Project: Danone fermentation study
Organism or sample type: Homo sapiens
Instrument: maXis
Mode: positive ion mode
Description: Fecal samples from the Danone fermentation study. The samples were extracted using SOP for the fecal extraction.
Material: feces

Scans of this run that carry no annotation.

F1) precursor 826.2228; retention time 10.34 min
<peaks>
158.9645 <10>
226.9506 <25>
430.9139 <8>
802.5377 <8>
802.8849 <63>
803.2250 <100>
803.5582 <82>
803.8939 <32>
804.2263 <12>
804.2849 <8>
804.5634 <11>
822.2306 <10>
822.9034 <9>
823.5474 <13>
</peaks>

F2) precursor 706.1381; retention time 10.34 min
<peaks>
158.9633 <10>
226.9509 <100>
294.9410 <12>
362.9243 <11>
365.1387 <18>
430.9189 <30>
498.8986 <10>
566.8973 <9>
686.4464 <10>
686.8033 <15>
687.1474 <16>
687.4732 <13>
704.4706 <9>
706.1466 <33>
</peaks>

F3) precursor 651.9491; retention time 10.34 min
<peaks>
158.9611 <9>
216.9274 <6>
226.9501 <9>
266.0032 <5>
337.1035 <100>
338.1070 <9>
362.9303 <7>
379.9095 <7>
447.9047 <10>
597.0854 <5>
648.4346 <12>
649.4067 <13>
650.4166 <7>
651.9479 <38>
</peaks>

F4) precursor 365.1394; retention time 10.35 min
<peaks>
90.9776 <22>
158.9631 <14>
226.9519 <21>
227.9534 <2>
228.9506 <1>
234.7609 <1>
243.0982 <1>
294.9357 <1>
320.8735 <1>
347.1802 <1>
349.0730 <1>
363.1435 <1>
363.2342 <1>
365.1354 <100>
</peaks>

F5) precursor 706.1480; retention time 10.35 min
<peaks>
158.9647 <27>
226.9492 <100>
294.9386 <10>
337.1047 <9>
362.9257 <15>
365.1466 <10>
430.9148 <32>
498.9034 <13>
686.1176 <10>
686.8036 <26>
687.1368 <14>
687.4583 <9>
704.4666 <15>
706.1450 <72>
</peaks>

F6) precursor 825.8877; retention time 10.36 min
<peaks>
164.1429 <12>
216.9245 <8>
226.9510 <26>
686.4475 <6>
802.5482 <10>
802.8866 <64>
803.2224 <100>
803.5547 <70>
803.8897 <34>
804.2324 <29>
821.8912 <13>
822.2330 <14>
822.5545 <13>
823.5333 <6>
</peaks>

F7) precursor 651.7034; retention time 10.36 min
<peaks>
90.9781 <8>
158.9629 <7>
216.9202 <6>
226.9506 <13>
337.1036 <100>
338.1111 <8>
362.9354 <9>
458.8087 <5>
525.3621 <7>
647.7731 <7>
648.0880 <7>
648.4378 <23>
648.7800 <8>
649.4091 <7>
</peaks>

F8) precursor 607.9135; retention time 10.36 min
<peaks>
129.9865 <36>
197.9791 <40>
200.9486 <69>
226.9508 <71>
268.9609 <32>
404.9269 <34>
472.8942 <30>
604.4207 <73>
605.3986 <34>
605.4268 <38>
605.4767 <30>
605.9111 <32>
606.3940 <36>
607.9164 <100>
</peaks>

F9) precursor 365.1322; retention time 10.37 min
<peaks>
90.9767 <10>
91.9803 <1>
158.9640 <13>
162.9986 <1>
226.9505 <21>
227.9619 <1>
231.0856 <1>
243.1040 <1>
294.9356 <1>
297.1273 <1>
340.9215 <1>
363.1766 <1>
363.2439 <4>
365.1353 <100>
</peaks>

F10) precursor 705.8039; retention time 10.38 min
<peaks>
158.9614 <7>
226.9499 <77>
227.9535 <8>
362.9216 <22>
365.1347 <14>
430.9157 <37>
431.9181 <6>
498.8806 <8>
498.9050 <13>
566.8841 <9>
686.4571 <7>
686.8104 <11>
687.4676 <6>
705.8049 <100>
</peaks>

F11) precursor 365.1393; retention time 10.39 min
<peaks>
90.9758 <20>
91.0666 <1>
158.9640 <17>
159.9616 <1>
162.9966 <2>
198.0575 <1>
226.9498 <20>
227.9520 <2>
228.9532 <2>
243.0909 <1>
362.1097 <1>
363.1699 <1>
363.2347 <3>
365.1340 <100>
</peaks>

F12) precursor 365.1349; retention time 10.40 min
<peaks>
90.9769 <19>
158.9632 <23>
159.9707 <1>
160.9695 <1>
163.0080 <1>
226.9501 <26>
227.9584 <2>
228.9542 <1>
230.9879 <1>
255.1244 <1>
281.8500 <1>
297.0038 <1>
362.2312 <1>
365.1366 <100>
</peaks>

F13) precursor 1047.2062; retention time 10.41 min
<peaks>
90.9759 <4>
158.9646 <7>
226.9504 <21>
265.9599 <4>
294.9348 <5>
362.9252 <10>
430.9130 <11>
702.8577 <5>
770.8491 <10>
1017.6705 <5>
1024.2294 <6>
1024.6948 <11>
1044.2087 <8>
1047.2083 <100>
</peaks>

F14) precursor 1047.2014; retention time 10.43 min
<peaks>
226.9508 <34>
265.9644 <4>
298.9704 <5>
362.9218 <10>
381.1293 <4>
430.9151 <5>
447.9474 <4>
498.9018 <8>
770.8461 <6>
912.8124 <4>
1024.2057 <6>
1044.7294 <6>
1045.2178 <7>
1047.2029 <100>
</peaks>

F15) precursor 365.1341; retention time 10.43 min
<peaks>
90.9767 <22>
158.9637 <27>
161.0185 <1>
162.0218 <1>
176.9737 <1>
184.1731 <1>
226.9506 <21>
227.9544 <3>
230.9762 <1>
294.9341 <1>
296.0844 <1>
362.2444 <1>
363.2431 <2>
365.1352 <100>
</peaks>

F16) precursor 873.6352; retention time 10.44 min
<peaks>
90.9788 <2>
158.9636 <3>
226.9518 <17>
337.1051 <4>
338.1076 <4>
362.9295 <4>
430.9113 <8>
498.8997 <2>
559.5201 <100>
560.5242 <29>
561.5309 <8>
566.8778 <3>
598.9976 <2>
850.0742 <3>
</peaks>

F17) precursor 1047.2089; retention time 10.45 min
<peaks>
87.0454 <3>
226.9526 <20>
312.9906 <3>
362.9270 <12>
430.9072 <6>
498.9124 <8>
702.8658 <4>
770.8596 <4>
906.8215 <4>
1018.1938 <7>
1023.7035 <15>
1024.1798 <5>
1044.7234 <6>
1047.2064 <100>
</peaks>

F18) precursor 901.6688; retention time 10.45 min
<peaks>
158.9655 <6>
226.9532 <41>
294.9314 <5>
362.9263 <13>
365.1398 <15>
430.9165 <8>
498.9099 <7>
559.5187 <100>
560.5209 <43>
561.5194 <6>
879.0980 <8>
879.5872 <5>
899.6184 <7>
899.9514 <9>
</peaks>

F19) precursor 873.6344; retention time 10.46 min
<peaks>
158.9628 <3>
226.9512 <12>
337.1068 <6>
362.9344 <5>
430.9149 <3>
498.9120 <4>
559.5198 <100>
560.5211 <38>
561.5206 <6>
566.8565 <3>
566.8898 <4>
634.8704 <4>
803.2115 <4>
870.5833 <3>
</peaks>

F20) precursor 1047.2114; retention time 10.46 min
<peaks>
158.9666 <6>
226.9513 <28>
294.9409 <3>
362.9280 <5>
430.9098 <3>
634.8726 <7>
770.8498 <3>
771.8549 <3>
1023.6959 <5>
1024.1965 <6>
1044.2205 <5>
1044.7107 <3>
1045.2349 <4>
1047.2067 <100>
</peaks>

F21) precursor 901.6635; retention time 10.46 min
<peaks>
90.9764 <5>
158.9636 <10>
226.9505 <43>
362.9244 <12>
365.1392 <11>
430.9126 <6>
559.5174 <100>
560.5222 <27>
561.5260 <7>
566.8997 <5>
634.8709 <3>
872.5855 <5>
899.6229 <3>
899.9643 <5>
</peaks>

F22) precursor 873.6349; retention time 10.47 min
<peaks>
158.9646 <6>
217.1061 <3>
226.9516 <20>
227.9558 <3>
337.1030 <8>
362.9287 <3>
430.9142 <5>
559.4032 <3>
559.5195 <100>
560.5188 <34>
561.5304 <6>
566.8803 <4>
634.8596 <2>
870.6147 <3>
</peaks>

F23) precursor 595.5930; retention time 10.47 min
<peaks>
87.0469 <6>
90.9767 <13>
158.9628 <12>
161.0481 <7>
184.8884 <8>
190.9712 <7>
226.9507 <100>
294.9403 <12>
299.3056 <9>
304.0940 <7>
362.9255 <27>
400.2508 <7>
430.9171 <6>
593.3693 <11>
</peaks>

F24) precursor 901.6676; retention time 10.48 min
<peaks>
158.9640 <18>
226.9518 <49>
362.9247 <17>
365.1361 <11>
366.1386 <6>
430.9097 <11>
559.5178 <100>
560.5234 <36>
634.8643 <9>
770.8498 <6>
878.5974 <7>
880.2659 <5>
899.5928 <10>
899.9481 <9>
</peaks>

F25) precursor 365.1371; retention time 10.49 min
<peaks>
90.9566 <1>
90.9776 <17>
129.9887 <1>
158.9386 <1>
158.9637 <18>
162.9955 <1>
184.8865 <1>
226.9514 <28>
228.9695 <1>
288.1743 <1>
295.9336 <1>
298.9717 <1>
350.4198 <1>
365.1352 <100>
</peaks>

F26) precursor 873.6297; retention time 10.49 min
<peaks>
226.9514 <19>
337.1084 <9>
362.9205 <7>
430.9059 <5>
559.5183 <100>
560.5186 <36>
561.5270 <7>
566.8805 <5>
702.8611 <4>
802.9006 <4>
849.5728 <3>
869.5947 <3>
871.1174 <3>
871.2665 <4>
</peaks>

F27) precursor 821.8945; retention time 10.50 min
<peaks>
158.9666 <9>
226.9493 <33>
377.0103 <5>
505.9966 <5>
786.0139 <7>
802.8895 <53>
803.2230 <100>
803.5620 <64>
803.8922 <34>
804.2363 <15>
808.2190 <4>
818.5875 <5>
820.2446 <5>
821.8917 <53>
</peaks>

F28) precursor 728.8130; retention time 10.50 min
<peaks>
226.9478 <17>
685.4397 <100>
686.3616 <5>
686.4429 <45>
687.4429 <15>
705.4672 <19>
705.8117 <33>
706.1464 <24>
706.4864 <44>
706.8287 <27>
707.1537 <12>
725.4745 <10>
726.1729 <8>
726.8281 <6>
</peaks>

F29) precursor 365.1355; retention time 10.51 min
<peaks>
90.9767 <21>
129.9867 <1>
158.9424 <1>
158.9638 <20>
223.0979 <1>
226.8927 <1>
226.9520 <29>
227.9532 <2>
267.1284 <1>
278.9882 <1>
299.1190 <1>
363.2173 <1>
363.2439 <1>
365.1361 <100>
</peaks>

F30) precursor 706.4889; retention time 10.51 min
<peaks>
87.0442 <2>
117.0930 <2>
226.9515 <12>
298.9713 <2>
362.9275 <5>
365.1371 <7>
430.9152 <9>
566.8869 <3>
686.4489 <3>
690.4607 <2>
704.1592 <2>
704.4796 <5>
704.9835 <3>
706.4868 <100>
</peaks>

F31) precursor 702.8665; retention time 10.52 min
<peaks>
87.0440 <7>
158.9633 <22>
226.9516 <100>
227.9534 <9>
362.9291 <20>
365.1369 <9>
371.2395 <8>
430.9131 <46>
498.8979 <13>
566.8835 <13>
698.9567 <10>
699.4771 <24>
700.4917 <6>
702.8684 <12>
</peaks>

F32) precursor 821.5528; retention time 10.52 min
<peaks>
158.9631 <18>
226.9514 <35>
430.9212 <7>
498.9072 <10>
515.8955 <15>
632.4255 <8>
786.0093 <8>
802.8868 <91>
803.2240 <91>
803.5632 <100>
803.8978 <24>
804.2344 <19>
817.2684 <8>
821.5519 <44>
</peaks>

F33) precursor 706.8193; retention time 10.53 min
<peaks>
158.9662 <8>
226.9510 <14>
365.1388 <13>
430.9135 <5>
431.9209 <3>
690.4712 <2>
703.8129 <3>
704.1508 <3>
704.4758 <8>
704.8401 <3>
704.9740 <3>
705.0068 <3>
705.1388 <2>
706.8223 <100>
</peaks>

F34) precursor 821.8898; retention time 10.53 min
<peaks>
87.0451 <7>
226.9512 <23>
430.9250 <7>
515.8916 <8>
799.0150 <6>
802.8927 <82>
803.2243 <100>
803.5609 <51>
803.6308 <8>
803.8881 <54>
804.2374 <24>
804.5541 <14>
819.8975 <8>
821.8893 <79>
</peaks>

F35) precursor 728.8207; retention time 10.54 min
<peaks>
226.9504 <20>
685.4390 <100>
686.4517 <58>
687.4407 <14>
705.4686 <20>
705.8038 <27>
706.1495 <51>
706.4811 <68>
706.8207 <35>
707.1530 <14>
724.8164 <12>
725.1500 <21>
726.1605 <14>
726.4952 <9>
</peaks>

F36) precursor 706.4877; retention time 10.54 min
<peaks>
158.9654 <4>
226.9501 <19>
362.9291 <6>
365.1378 <5>
430.9150 <12>
431.9200 <2>
498.8957 <5>
566.8908 <2>
703.8182 <2>
704.4806 <5>
704.6310 <2>
704.8149 <2>
704.9684 <3>
706.4828 <100>
</peaks>

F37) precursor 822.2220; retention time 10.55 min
<peaks>
125.0636 <5>
158.9649 <6>
226.9515 <15>
243.9393 <5>
758.0279 <6>
786.5435 <7>
802.8842 <79>
803.2222 <100>
803.5584 <73>
803.8931 <48>
804.2249 <15>
804.5618 <7>
819.8871 <7>
820.5584 <11>
</peaks>

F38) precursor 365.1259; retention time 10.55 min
<peaks>
90.9761 <100>
120.9939 <3>
158.9637 <76>
162.9974 <8>
184.1706 <4>
226.9122 <4>
226.9509 <83>
294.9348 <3>
295.9490 <4>
297.0009 <5>
299.0919 <4>
299.9738 <4>
331.7447 <3>
363.2159 <11>
</peaks>

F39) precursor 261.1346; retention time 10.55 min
<peaks>
90.9741 <3>
129.0869 <2>
133.0620 <3>
144.0842 <2>
146.0609 <5>
192.1353 <3>
220.1714 <4>
228.0804 <3>
261.1307 <100>
</peaks>

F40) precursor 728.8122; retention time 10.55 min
<peaks>
158.9645 <11>
226.9462 <14>
685.4354 <100>
686.4357 <62>
687.4426 <14>
705.4622 <23>
706.1446 <56>
706.4909 <38>
706.8197 <38>
707.1509 <11>
725.1486 <11>
725.4850 <29>
725.8229 <20>
726.0032 <9>
</peaks>

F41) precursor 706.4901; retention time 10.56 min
<peaks>
101.0963 <2>
158.9625 <3>
226.9505 <22>
294.9372 <4>
362.9259 <5>
365.1379 <5>
430.9135 <11>
498.8968 <4>
566.8859 <3>
686.7938 <2>
703.8128 <3>
704.4763 <8>
704.9671 <4>
706.4829 <100>
</peaks>

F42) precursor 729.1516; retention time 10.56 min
<peaks>
226.9484 <23>
685.4337 <100>
686.4421 <48>
687.4388 <15>
705.4680 <13>
705.8004 <11>
706.1446 <43>
706.4802 <35>
706.8159 <39>
707.1438 <12>
725.1498 <9>
725.4867 <21>
725.8297 <13>
727.4777 <56>
</peaks>

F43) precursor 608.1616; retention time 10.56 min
<peaks>
132.9878 <13>
158.9677 <8>
200.9521 <15>
226.9502 <32>
283.2630 <12>
284.2899 <8>
336.9312 <11>
337.0956 <8>
545.4138 <11>
561.3649 <8>
574.1532 <9>
605.4106 <27>
606.4259 <7>
608.1617 <100>
</peaks>

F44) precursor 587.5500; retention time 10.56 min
<peaks>
158.9580 <16>
177.0545 <6>
226.9532 <12>
244.9413 <6>
270.9760 <5>
315.1983 <6>
383.0175 <6>
486.3067 <5>
517.2845 <5>
584.3511 <6>
584.5612 <5>
585.3606 <5>
585.4383 <7>
587.5457 <100>
</peaks>

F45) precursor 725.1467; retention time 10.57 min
<peaks>
216.9201 <9>
226.9516 <19>
420.8868 <6>
685.4341 <100>
686.4365 <29>
687.4274 <8>
705.4672 <7>
705.7950 <17>
706.1406 <16>
706.4889 <25>
706.8185 <18>
723.5140 <7>
723.5641 <6>
725.1527 <25>
</peaks>

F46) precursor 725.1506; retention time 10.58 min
<peaks>
115.1102 <6>
226.9509 <13>
337.1022 <9>
685.4371 <100>
686.4313 <35>
687.4529 <13>
704.4545 <8>
705.4720 <10>
705.8005 <11>
706.1481 <33>
706.4857 <36>
706.8154 <21>
721.4752 <9>
725.1472 <38>
</peaks>

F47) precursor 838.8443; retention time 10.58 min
<peaks>
158.9620 <46>
226.9496 <100>
294.9435 <12>
362.9276 <43>
430.9073 <32>
498.9088 <9>
566.8852 <39>
634.8801 <18>
702.8566 <20>
770.8505 <14>
812.5402 <10>
821.8765 <9>
835.5868 <7>
836.5543 <10>
</peaks>

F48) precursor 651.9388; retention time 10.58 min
<peaks>
226.9469 <8>
312.9868 <6>
337.1032 <100>
338.1068 <31>
339.1119 <11>
342.2221 <6>
379.9117 <5>
447.9050 <5>
628.0735 <7>
636.8223 <6>
648.4412 <8>
649.4456 <15>
650.4161 <6>
651.9464 <46>
</peaks>

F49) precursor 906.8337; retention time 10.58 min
<peaks>
158.9667 <16>
226.9506 <100>
294.9389 <13>
362.9219 <37>
430.9107 <27>
566.8848 <12>
634.8809 <20>
702.8611 <13>
770.8540 <10>
860.9390 <8>
861.2651 <10>
861.9299 <9>
902.6107 <22>
903.1191 <10>
</peaks>

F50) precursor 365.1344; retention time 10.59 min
<peaks>
90.9766 <19>
91.9761 <1>
158.9638 <15>
160.9667 <1>
162.9927 <1>
226.9497 <23>
227.9552 <1>
230.9801 <1>
271.2969 <1>
295.0938 <1>
340.9675 <1>
362.2512 <1>
363.2383 <1>
365.1357 <100>
</peaks>

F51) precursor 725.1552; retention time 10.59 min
<peaks>
158.9674 <7>
216.9245 <11>
226.9496 <13>
685.4379 <100>
686.4382 <34>
687.4362 <6>
705.4758 <10>
706.1440 <20>
706.4795 <13>
706.8240 <16>
707.1617 <13>
721.4915 <10>
723.5044 <7>
725.1491 <48>
</peaks>

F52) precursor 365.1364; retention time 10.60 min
<peaks>
90.9767 <12>
91.9809 <1>
158.9631 <18>
159.9718 <1>
161.0122 <1>
226.9507 <17>
227.0157 <1>
243.0924 <1>
268.0702 <1>
272.0516 <1>
362.2458 <1>
363.2382 <1>
363.3120 <1>
365.1348 <100>
</peaks>

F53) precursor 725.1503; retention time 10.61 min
<peaks>
226.9467 <16>
685.4388 <100>
686.4380 <46>
687.4366 <13>
704.4352 <6>
706.1587 <22>
706.4776 <26>
706.8228 <22>
707.1491 <6>
721.4861 <11>
722.5123 <8>
723.1652 <9>
723.5052 <6>
725.1528 <60>
</peaks>

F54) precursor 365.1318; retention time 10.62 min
<peaks>
90.9768 <16>
158.9645 <11>
167.1064 <1>
176.9628 <1>
226.9503 <19>
227.9588 <2>
228.9447 <1>
232.0206 <1>
243.1038 <1>
362.2576 <1>
363.2479 <2>
365.1359 <100>
</peaks>

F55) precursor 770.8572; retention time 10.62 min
<peaks>
90.9776 <7>
158.9652 <39>
226.9529 <100>
294.9430 <5>
362.8333 <4>
362.9277 <28>
430.8515 <5>
430.9177 <35>
431.9215 <5>
498.9038 <13>
566.8942 <5>
634.8747 <4>
746.7693 <4>
767.6274 <5>
</peaks>

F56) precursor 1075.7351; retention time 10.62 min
<peaks>
216.9175 <11>
226.8922 <9>
226.9505 <67>
265.9560 <12>
335.9651 <9>
362.9238 <52>
430.9149 <41>
498.9030 <13>
770.8412 <18>
809.8858 <11>
855.8369 <14>
1047.7019 <9>
1048.7373 <9>
1075.7349 <100>
</peaks>

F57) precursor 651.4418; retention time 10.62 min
<peaks>
226.9498 <20>
337.1065 <100>
338.1087 <29>
339.1074 <5>
430.9175 <9>
447.8870 <8>
451.2931 <7>
647.7570 <16>
648.1048 <12>
648.4382 <11>
648.6034 <5>
648.7869 <9>
649.4161 <10>
651.4474 <64>
</peaks>

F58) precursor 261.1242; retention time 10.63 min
<peaks>
83.0116 <60>
90.9783 <100>
175.1423 <38>
189.0833 <60>
218.0948 <49>
220.1649 <58>
220.1974 <42>
258.2739 <47>
</peaks>

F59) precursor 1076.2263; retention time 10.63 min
<peaks>
158.9660 <21>
216.9227 <7>
226.9525 <51>
362.9211 <7>
388.8499 <8>
430.9135 <23>
498.9069 <10>
702.8610 <11>
770.8701 <16>
1012.5417 <7>
1047.2021 <8>
1047.7390 <10>
1053.2422 <9>
1076.2330 <100>
</peaks>

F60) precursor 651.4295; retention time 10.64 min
<peaks>
90.9768 <8>
226.9538 <17>
337.1032 <100>
338.1080 <13>
362.9226 <4>
379.9062 <4>
447.9096 <6>
454.9995 <4>
647.4288 <5>
648.1020 <7>
648.4442 <15>
648.7883 <5>
649.4227 <9>
649.4482 <9>
</peaks>
